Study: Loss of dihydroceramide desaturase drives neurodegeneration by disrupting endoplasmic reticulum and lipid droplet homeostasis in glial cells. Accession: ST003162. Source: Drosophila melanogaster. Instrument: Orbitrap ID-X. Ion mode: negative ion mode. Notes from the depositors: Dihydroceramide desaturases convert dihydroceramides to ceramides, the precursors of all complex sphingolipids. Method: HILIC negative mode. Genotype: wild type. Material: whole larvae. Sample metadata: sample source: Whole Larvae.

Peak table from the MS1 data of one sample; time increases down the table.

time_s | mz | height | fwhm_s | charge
262 | 151.061 | 1.0e5 | 6 | -
263 | 116.928 | 1.0e5 | 11 | -
263 | 74.025 | 3.8e4 | 3 | -
263 | 116.051 | 1.2e5 | 3 | 1
263 | 99.020 | 6.8e4 | 2 | -
263 | 114.056 | 5.3e4 | 21 | -
263 | 90.010 | 4.6e4 | 4 | -
263 | 98.025 | 3.6e4 | 20 | -
263 | 159.031 | 1.7e4 | 6 | -
263 | 455.098 | 1.3e4 | 7 | 1
263 | 117.929 | 1.3e4 | 10 | -
264 | 413.072 | 8.2e4 | 6 | 1
264 | 76.970 | 8.0e4 | 19 | -
264 | 112.052 | 6.0e4 | 11 | -
264 | 246.047 | 5.8e4 | 8 | 1
264 | 142.066 | 4.0e4 | 9 | -
264 | 194.906 | 2.0e4 | 9 | -
264 | 171.077 | 1.8e4 | 13 | -
264 | 88.040 | 9.5e4 | 4 | -
264 | 83.025 | 8.4e4 | 26 | -
264 | 159.093 | 1.5e4 | 7 | -
264 | 99.926 | 1.5e4 | 11 | -
265 | 116.050 | 1.2e5 | 4 | -
265 | 157.052 | 2.7e4 | 5 | -
265 | 233.078 | 1.7e4 | 7 | -
265 | 114.056 | 5.6e4 | 3 | -
265 | 342.119 | 1.3e4 | 8 | -
266 | 91.030 | 8.3e4 | 7 | -
266 | 135.045 | 2.5e4 | 73 | -
266 | 236.078 | 1.6e4 | 8 | -
266 | 203.088 | 1.4e4 | 7 | -
266 | 88.040 | 1.0e5 | 12 | -
266 | 99.020 | 6.5e4 | 4 | -
266 | 116.072 | 4.1e4 | 3 | -
266 | 110.940 | 3.0e4 | 24 | -
266 | 225.065 | 1.5e4 | 8 | -
266 | 204.080 | 1.5e4 | 8 | -
266 | 159.066 | 1.3e4 | 10 | -
267 | 124.040 | 1.2e4 | 64 | -
267 | 96.977 | 2.8e4 | 25 | -
